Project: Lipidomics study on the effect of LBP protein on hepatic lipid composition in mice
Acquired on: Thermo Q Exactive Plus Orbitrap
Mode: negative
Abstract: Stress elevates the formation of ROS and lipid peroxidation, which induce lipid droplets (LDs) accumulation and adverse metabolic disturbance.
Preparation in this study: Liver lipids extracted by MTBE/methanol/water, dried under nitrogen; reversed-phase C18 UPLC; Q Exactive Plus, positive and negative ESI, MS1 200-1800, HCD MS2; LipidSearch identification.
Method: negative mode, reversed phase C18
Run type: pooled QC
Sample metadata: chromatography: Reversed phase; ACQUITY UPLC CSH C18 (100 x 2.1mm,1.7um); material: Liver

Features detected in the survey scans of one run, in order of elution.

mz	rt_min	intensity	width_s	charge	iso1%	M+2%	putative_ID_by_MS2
207.6543	9.98	2.6e6	8	2	14	-
690.5092	9.98	2.5e6	7	1	34	-	PE 32:0, C37H74NO8P [M-H]-
1616.1843	10.00	1.5e7	7	1	111	53
207.6479	10.00	5.9e6	8	2	14	-
608.5267	10.02	5.4e6	7	1	37	-	C37H70NO5-
794.5737	10.02	2.0e6	8	1	62	15	C45H81NO8P-
892.6072	10.04	4.0e6	7	1	49	17	PC 41:6, C49H86NO8P [M+HCOO]-
724.5288	10.04	2.7e6	7	1	53	19
774.5458	10.04	1.6e6	7	-	-	-
716.5241	10.06	5.8e7	7	1	44	11	PE 34:1, C39H76NO8P [M-H]-
802.5626	10.06	4.3e6	7	1	49	-
850.5582	10.06	1.7e6	5	1	50	-	PC 38:6, C46H80NO8P [M+HCOO]-
736.5308	10.09	3.2e6	7	1	47	-
874.5822	10.09	2.5e6	7	1	58	-	C46H85NO12P-
777.6132	10.09	1.8e6	6	-	-	-	C42H86N2O8P-
1552.1316	10.11	4.6e6	7	1	90	43
1484.0700	10.11	1.7e6	5	1	89	50
766.4744	10.14	3.9e6	11	1	47	23
835.5293	10.16	2.2e6	15	1	34	-
766.5392	10.18	1.1e9	8	1	47	13
1534.0855	10.18	4.1e7	7	1	101	50
792.5548	10.20	4.1e7	5	1	48	12
1560.0975	10.20	3.1e6	5	1	94	-
301.2234	10.22	2.5e6	9	-	-	-
1480.8899	10.22	2.5e6	7	1	81	46
866.4640	10.22	2.2e6	9	1	60	-
705.5145	10.22	2.2e6	4	-	-	-
880.6079	10.24	1.8e7	5	1	57	19
834.5283	10.24	4.2e6	15	-	-	-
789.6147	10.24	2.7e6	7	1	52	-	SM 37:1;O2, C42H85N2O6P [M+HCOO]-
1454.8743	10.27	3.1e6	7	1	85	43
856.6075	10.29	3.9e7	7	1	54	15	PC 38:3, C46H86NO8P [M+HCOO]-
584.5265	10.29	1.5e7	7	1	38	9
818.5930	10.31	6.8e6	8	1	51	13
774.5445	10.33	3.2e7	7	1	50	-	C45H77NO7P-
1510.0846	10.33	3.1e6	8	1	87	51
742.5396	10.35	3.5e8	7	1	46	12
1486.0858	10.35	7.0e6	7	1	95	42
810.5282	10.35	3.6e6	15	1	51	19
750.5444	10.38	2.0e7	8	1	50	-
804.5541	10.38	1.1e7	7	1	52	15	PE 41:6, C46H80NO8P [M-H]-
868.6076	10.38	7.4e6	7	1	60	18	PC 39:4, C47H86NO8P [M+HCOO]-
764.5820	10.38	5.6e6	8	1	52	-
888.6250	10.40	2.0e6	7	1	45	19
790.5973	10.42	1.0e7	8	1	50	13
628.5528	10.44	3.0e6	5	1	35	9	C37H74NO6-
729.5129	10.44	2.7e6	5	1	45	29
596.5266	10.49	2.3e7	5	1	40	8	C36H70NO5-
586.4982	10.49	2.6e6	5	1	31	32
701.4922	10.49	1.6e6	7	1	56	36
780.5554	10.51	2.0e7	8	1	51	13
776.5595	10.51	1.1e7	12	1	51	-	PE O-40:6, C45H80NO7P [M-H]-
840.6128	10.51	3.9e6	7	1	57	16	C46H86NO7P [M+HCOO]-
755.5285	10.51	3.6e6	7	1	40	11
752.5592	10.53	4.5e6	7	1	48	12
804.5771	10.53	2.0e6	19	1	42	-
792.5552	10.55	6.9e7	7	1	50	14
860.5426	10.55	1.9e6	7	1	47	13	C46H80NNaO10P-
844.6078	10.57	1.1e7	8	1	53	14	PC 37:2, C45H86NO8P [M+HCOO]-
882.6235	10.60	1.0e7	7	1	52	17
768.5549	10.62	4.5e7	7	1	47	13
730.5402	10.64	3.2e6	8	1	44	10	PE 35:1, C40H78NO8P [M-H]-
750.5445	10.67	7.7e7	7	1	49	13	C43H78NO7P [M-H]-
700.5291	10.67	9.3e6	7	1	44	-	C39H76NO7P [M-H]-
818.5325	10.67	2.0e6	7	1	53	13
780.5552	10.69	2.6e7	7	1	49	14
776.5603	10.69	1.1e7	7	1	53	-	C45H80NO7P [M-H]-
686.5734	10.69	2.0e6	7	1	48	12	C43H76NO5-
806.5924	10.78	3.5e7	7	1	48	13
829.6451	10.80	1.1e7	7	1	53	14	C46H90N2O8P-
1468.8897	10.80	1.7e6	5	1	91	38
803.6291	10.82	2.8e7	7	1	49	13	SM 38:1;O2, C43H87N2O6P [M+HCOO]-
702.5444	10.82	1.7e6	7	1	40	-
832.6078	10.87	1.0e8	8	1	50	15
752.5594	10.87	9.2e6	8	1	47	12
900.5947	10.87	2.4e6	9	1	55	17
778.5753	10.87	2.3e6	7	1	49	-	C45H82NO7P [M-H]-
756.5552	10.89	7.7e6	7	1	45	12	PE 37:2, C42H80NO8P [M-H]-
794.5711	10.91	4.8e7	7	1	49	14
726.5449	10.91	1.0e7	8	1	47	-	C41H78NO7P [M-H]-
855.6601	10.93	3.7e7	7	1	55	17	SM 42:3;O2, C47H91N2O6P [M+HCOO]-
1185.7357	10.93	6.7e6	25	1	68	-
818.5713	10.93	4.1e6	7	1	49	-
882.6233	10.93	3.0e6	8	1	51	-	PC 40:4, C48H88NO8P [M+HCOO]-
768.5545	10.96	9.6e6	9	1	46	-	PE 38:3, C43H80NO8P [M-H]-
829.6451	10.98	7.0e6	7	1	48	15	C46H90N2O8P-
858.6234	11.00	7.2e6	15	1	53	15	PC 38:2, C46H88NO8P [M+HCOO]-
820.5853	11.02	1.7e6	7	-	-	-
681.5126	11.05	8.4e6	7	1	40	10
637.5058	11.05	3.8e6	7	1	40	7
762.5082	11.05	2.4e6	16	-	-	-	PE 38:6, C43H74NO8P [M-H]-
680.5153	11.05	1.9e6	7	-	-	-
764.5609	11.05	1.7e6	8	1	51	-
728.5602	11.07	6.3e6	7	1	40	12	PE O-36:2, C41H80NO7P [M-H]-
610.5415	11.09	3.7e8	7	1	41	9	C37H72NO5-
600.5139	11.09	2.5e7	7	1	38	32
776.5604	11.09	1.0e7	6	1	54	-	C45H80NO7P [M-H]-
564.5363	11.09	8.3e6	7	1	35	9
627.5323	11.09	6.0e6	7	1	41	8
718.5397	11.11	1.4e7	7	1	46	10	PE 34:0, C39H78NO8P [M-H]-
663.5212	11.13	5.5e6	6	1	43	12
806.5681	11.13	2.0e6	5	1	48	-	PE 41:5, C46H82NO8P [M-H]-
707.5285	11.15	8.1e6	9	1	46	12
653.4926	11.15	2.1e6	9	1	41	33
706.5315	11.15	1.9e6	9	-	-	-
752.5601	11.18	6.4e6	8	1	48	14	C43H80NO7P [M-H]-
744.5553	11.20	9.3e7	8	1	46	12
770.5710	11.20	7.0e6	14	1	46	16	PE 38:2, C43H82NO8P [M-H]-
265.1478	11.20	1.7e6	23	1	15	4
820.5857	11.22	3.2e6	7	1	49	14
812.5428	11.22	3.2e6	9	1	51	14
636.5579	11.24	1.5e7	7	1	42	10	C39H74NO5-
662.5737	11.24	1.1e7	7	1	44	11	C41H76NO5-
800.6262	11.24	5.0e6	7	1	51	13	C45H86NO10-
626.5293	11.24	3.9e6	5	-	-	-
653.5481	11.24	2.8e6	7	1	52	18
790.5973	11.24	2.8e6	7	1	50	40
764.5599	11.24	1.9e6	7	1	50	-
794.5710	11.26	1.9e7	7	1	50	14
652.5448	11.26	2.8e6	7	-	-	-
778.5764	11.26	1.8e6	8	1	51	12	C45H81NO7P-
1482.9053	11.31	4.0e6	7	1	82	38
843.6607	11.36	1.5e7	7	1	54	15	SM 41:2;O2, C46H91N2O6P [M+HCOO]-
688.5889	11.36	1.0e7	7	1	45	11
852.6573	11.36	3.8e6	7	1	55	15	C49H90NO10-
875.6865	11.36	2.0e6	7	1	55	16
678.5602	11.36	2.0e6	7	-	-	-
817.6449	11.43	1.2e7	7	1	50	14	C45H90N2O8P-
828.5927	11.43	1.6e6	7	1	57	-
802.5760	11.45	1.4e7	7	1	53	17	C47H81NO7P-
778.5762	11.47	1.4e7	7	1	50	15	C45H81NO7P-
612.5577	11.50	1.0e7	7	1	41	9
890.6402	11.50	1.8e6	7	1	56	-
602.5295	11.52	2.5e6	7	1	39	32
792.6133	11.52	2.0e6	8	1	51	12
804.5921	11.66	3.8e6	11	1	51	18
1187.7502	11.66	3.1e6	27	1	65	26
780.5917	11.66	2.9e6	6	1	50	16
650.5740	11.66	2.1e6	6	1	41	-	C40H76NO5-
624.5577	11.68	1.5e7	6	1	42	10	C38H74NO5-
614.5290	11.68	4.8e6	6	1	41	31
641.5482	11.68	2.7e6	6	1	41	8
778.5762	11.80	1.4e7	7	1	51	-	C45H82NO7P [M-H]-
728.5605	11.80	6.4e6	8	1	45	-	C41H79NO7P-
676.5890	11.80	5.0e6	7	1	45	11	C42H78NO5-
650.5738	11.83	2.0e6	7	1	43	11	C40H76NO5-
814.6419	11.83	1.6e6	7	1	56	16	C46H88NO10-
1016.7272	11.85	5.1e6	7	1	60	20	C55H102NO15-
834.6239	11.87	2.3e6	7	1	50	18	PC 36:0, C44H88NO8P [M+HCOO]-
860.6384	11.87	1.7e6	12	1	57	-
857.6753	11.90	2.4e8	7	1	53	16	C48H94N2O8P-
925.6639	11.90	4.7e6	8	1	54	17	C49H95N2NaO10P-
1670.3528	11.90	4.7e6	6	1	118	57
797.6521	11.90	3.1e6	7	1	52	14
214.4189	11.90	2.8e6	7	2	15	-
990.7110	11.94	3.8e6	7	1	56	22	C53H100NO15-
1644.3371	11.94	2.3e6	7	1	95	49
831.6603	11.96	1.7e8	7	1	51	15
771.6361	11.96	2.9e6	7	1	45	13
1618.3205	11.96	2.2e6	6	1	94	56
207.9150	11.96	2.0e6	7	2	13	-
689.5367	11.96	1.9e6	7	1	47	14
733.5442	11.96	1.7e6	5	1	48	-
780.5917	11.99	8.4e6	7	1	51	14
683.5284	11.99	7.0e6	6	1	40	9
899.6476	11.99	3.5e6	10	1	49	17
639.5214	11.99	1.9e6	6	1	47	-
730.5760	11.99	1.9e6	7	1	47	11	C41H82NO7P [M-H]-
682.5316	11.99	1.7e6	7	-	-	-
754.5759	12.01	5.2e6	7	1	49	14	C43H82NO7P [M-H]-
293.1758	12.01	2.5e6	19	1	17	-	C17H25O4-
709.5441	12.06	7.1e6	7	1	44	10
844.6523	12.06	6.2e6	6	1	53	15	C47H90NO11-
638.5736	12.06	3.6e6	7	1	43	11
665.5369	12.06	2.7e6	7	1	41	13
708.5474	12.06	1.6e6	7	-	-	-
626.5737	12.08	1.9e6	5	1	46	-	C38H76NO5-
769.6234	12.12	3.2e6	7	1	52	-
696.6152	12.17	1.6e6	7	1	45	11
756.5916	12.19	2.4e6	7	1	45	-	C43H84NO7P [M-H]-
664.5887	12.22	9.8e7	6	1	45	11	C41H78NO5-
654.5607	12.22	1.3e7	6	-	-	-
772.5866	12.22	7.9e6	7	1	44	13	PE 38:1, C43H84NO8P [M-H]-
732.5769	12.22	2.0e6	6	1	42	11
746.5711	12.22	1.9e6	6	1	51	-
618.5832	12.22	1.7e6	6	1	41	-	C40H76NO3-
638.5732	12.24	1.0e8	6	1	45	10
628.5449	12.24	1.6e7	6	1	43	34
655.5640	12.24	1.0e7	7	1	55	20
592.5675	12.24	2.0e6	6	1	39	-
706.5608	12.26	2.8e6	7	1	45	-
752.5509	12.26	2.0e6	7	1	60	17
854.6732	12.28	3.2e7	5	1	55	17	C49H92NO10-
922.6611	12.28	3.2e6	5	1	60	16
844.6448	12.28	2.9e6	7	1	51	46
690.6042	12.33	1.7e8	7	1	47	12	C43H80NO5-
680.5762	12.33	1.1e7	7	1	49	40
859.6909	12.33	6.9e6	7	1	53	15
707.5946	12.33	6.7e6	7	1	46	11
804.5819	12.33	3.8e6	8	1	61	16
644.5984	12.33	2.2e6	7	1	55	11	C42H78NO3-
828.6578	12.35	2.8e7	7	1	53	16
758.5921	12.35	5.1e6	8	1	48	13	C44H81NNaO7-
896.6445	12.35	2.5e6	7	1	57	13
818.6296	12.35	1.8e6	7	1	41	35
833.6757	12.38	4.1e6	7	1	57	13	C46H94N2O8P-
664.5891	12.40	4.1e7	5	1	45	11	C41H78NO5-
654.5606	12.40	4.7e6	7	1	43	33
732.5768	12.40	2.2e6	7	1	48	15
778.5661	12.40	1.6e6	7	1	62	-
871.6917	12.44	3.7e6	7	1	55	16
1004.7270	12.47	2.1e6	7	1	54	20	C54H102NO15-
845.6755	12.51	9.3e7	7	1	52	15	C46H93N2O6P [M+HCOO]-
913.6637	12.51	4.5e6	10	1	55	14
877.7023	12.51	2.3e6	7	1	52	16
640.5892	12.65	4.6e6	5	1	44	10	C39H78NO5-
710.6309	12.69	6.9e6	7	1	48	13	C43H84NO6-
700.6021	12.69	1.6e6	7	1	48	36
678.6043	12.74	5.0e7	7	1	48	12	C42H80NO5-
668.5764	12.74	8.1e6	7	1	59	36
695.5947	12.74	4.2e6	7	1	45	11
692.6201	12.74	3.7e6	6	1	44	12	C43H82NO5-
746.5922	12.74	3.6e6	7	1	46	13
792.5823	12.74	2.8e6	7	1	59	19
684.6153	12.76	3.3e6	7	1	42	10	C41H82NO6-
652.5890	12.81	3.3e7	6	1	46	11
642.5607	12.81	6.1e6	6	1	47	36
720.5763	12.81	3.0e6	7	1	40	11
842.6733	12.88	1.5e7	7	1	54	17	C48H92NO10-
910.6609	12.88	1.7e6	7	1	62	20	C49H93NNaO12-
746.5922	12.93	2.3e6	7	1	48	11
847.6912	12.93	1.8e6	8	1	50	12	C47H96N2O8P-
678.6043	12.95	3.9e7	6	1	47	12	C42H80NO5-
668.5764	12.95	9.1e6	6	-	-	-
695.5947	12.95	5.1e6	6	1	46	10
670.5749	12.95	3.3e6	6	1	42	-
1018.7426	12.97	5.9e6	6	1	61	21	C55H104NO15-
685.5439	13.00	1.9e6	7	1	39	9
859.6911	13.04	1.4e8	7	1	54	16
927.6795	13.04	5.2e6	12	1	55	16	C49H97N2NaO10P-
1674.3839	13.04	2.5e6	7	1	98	56
799.6674	13.04	1.9e6	8	1	54	14
214.9228	13.04	1.7e6	7	2	16	-
711.5601	13.09	1.6e6	7	1	38	8
872.6835	13.11	5.5e6	7	1	53	15	C49H94NO11-
666.6050	13.18	5.2e6	7	1	47	-	C41H80NO5-
709.6103	13.25	9.3e6	8	1	48	15
760.6075	13.25	6.8e6	9	1	49	14	C44H81F3NO5-
806.5976	13.25	4.1e6	8	1	59	22
731.6295	13.25	1.7e6	8	1	45	16
692.6198	13.27	6.4e8	7	1	48	12	C43H82NO5-
682.5923	13.27	2.3e7	8	1	48	35
646.6145	13.27	8.9e6	7	1	46	13	C42H80NO3-
1340.2413	13.27	4.1e6	7	1	93	48
698.6298	13.29	2.1e6	7	1	45	-	C42H84NO6-
666.6045	13.34	3.1e8	7	1	47	11	C41H80NO5-
656.5765	13.34	1.6e7	8	1	44	34
620.5992	13.34	4.9e6	7	1	37	11
734.5923	13.36	4.5e6	9	1	50	15	C42H81NNaO7-
780.5819	13.36	3.0e6	9	1	60	20
856.6889	13.40	3.0e7	7	1	51	16	C49H94NO10-
924.6767	13.40	3.1e6	7	1	55	21	C50H95NNaO12-
846.6600	13.40	1.8e6	5	1	58	49
861.7063	13.42	3.0e6	7	1	56	14	C48H98N2O8P-
873.7074	13.56	7.0e6	7	1	56	17
694.6352	13.63	3.0e7	7	1	48	12
684.6079	13.65	6.5e6	7	1	52	39
711.6260	13.65	2.8e6	6	1	44	9
680.6203	13.68	1.6e7	7	1	47	12	C42H82NO5-
670.5922	13.68	4.8e6	7	1	44	36
668.6206	13.70	1.0e7	7	1	45	12	C41H82NO5-
658.5926	13.70	2.5e6	6	1	44	36
706.6359	13.77	1.2e7	6	1	50	13	C44H84NO5-
696.6076	13.77	2.8e6	6	-	-	-
723.6265	13.77	1.6e6	6	-	-	-
712.6464	13.79	5.3e6	7	1	47	12	C43H86NO6-
670.5922	13.84	1.9e7	8	1	45	35
697.6102	13.84	8.2e6	10	1	44	11
748.6074	13.84	6.0e6	8	1	47	12
794.5974	13.84	5.0e6	10	1	56	19
680.6197	13.86	1.9e8	7	1	47	12	C42H82NO5-
634.6147	13.86	2.6e6	7	1	48	11	C41H80NO3-
682.6360	14.21	4.4e6	7	1	45	11	C42H84NO5-
720.6521	14.26	2.7e6	5	1	51	13	C45H86NO5-
808.6136	14.30	6.0e6	14	1	65	23
684.6077	14.33	1.9e7	9	1	47	35
711.6259	14.33	8.4e6	9	1	46	12
762.6234	14.33	6.5e6	12	1	51	13	C44H85NNaO7-
694.6354	14.35	3.4e8	7	1	48	12	C43H84NO5-
648.6303	14.35	4.6e6	7	1	41	10
1344.2726	14.35	1.7e6	5	1	86	40
708.6515	14.65	7.1e6	6	1	49	13	C44H86NO5-
698.6228	14.65	1.7e6	6	1	47	-
696.6514	14.67	9.2e6	6	1	49	13
686.6238	14.67	2.2e6	6	1	45	38
1495.9648	14.77	2.4e6	11	1	93	46
708.6515	14.79	1.1e7	6	1	50	13	C44H86NO5-
698.6230	14.79	3.0e6	6	1	46	35
1471.9599	14.98	1.7e6	24	1	98	-
1421.9495	15.03	8.6e6	8	1	88	42
1447.9640	15.10	4.6e7	13	1	91	43
723.4792	15.10	2.6e6	13	2	90	-
1469.9463	15.12	2.1e6	19	1	85	-
722.6673	15.19	1.6e6	7	1	49	12	C45H88NO5-
1473.9793	15.21	4.8e6	14	1	89	-
1423.9647	15.44	4.2e6	13	1	85	39
1449.9788	15.49	2.6e7	11	1	85	40
1475.9946	15.54	3.8e6	14	1	89	45
724.4866	15.54	2.0e6	22	2	88	-
1425.9801	15.79	1.7e6	11	1	83	39
1452.9986	15.81	5.3e6	10	1	48	17
725.4941	15.88	2.4e6	15	2	79	-
231.9313	15.91	5.3e6	57	-	-	-
930.8508	16.78	2.2e6	6	1	64	21
802.5612	17.06	6.2e6	6	1	48	-
766.5396	17.06	6.1e6	6	1	47	13
762.5086	17.06	4.1e6	6	1	49	-	C43H74NO8P [M-H]-
826.5613	17.06	3.5e6	6	1	51	-
850.5610	17.06	3.4e6	6	1	49	28	PC 38:6, C46H80NO8P [M+HCOO]-
804.5747	17.06	3.1e6	6	1	41	14
830.5923	17.06	2.7e6	6	1	50	29	C44H84NO8P [M+HCOO]-
790.5399	17.06	2.4e6	6	1	51	20	C45H78NO8P [M-H]-
854.5921	17.06	2.3e6	6	1	51	20
692.6203	17.06	1.8e6	6	1	47	-
742.5399	17.06	1.6e6	6	1	49	22
738.5086	17.06	1.6e6	6	1	47	-	PE 36:4, C41H74NO8P [M-H]-
248.9730	18.10	2.2e6	570	-	-	-
249.9778	20.80	2.3e6	6	1	6	-
235.9258	20.80	1.7e6	6	-	-	-
249.9779	20.90	1.7e6	4	1	7	-
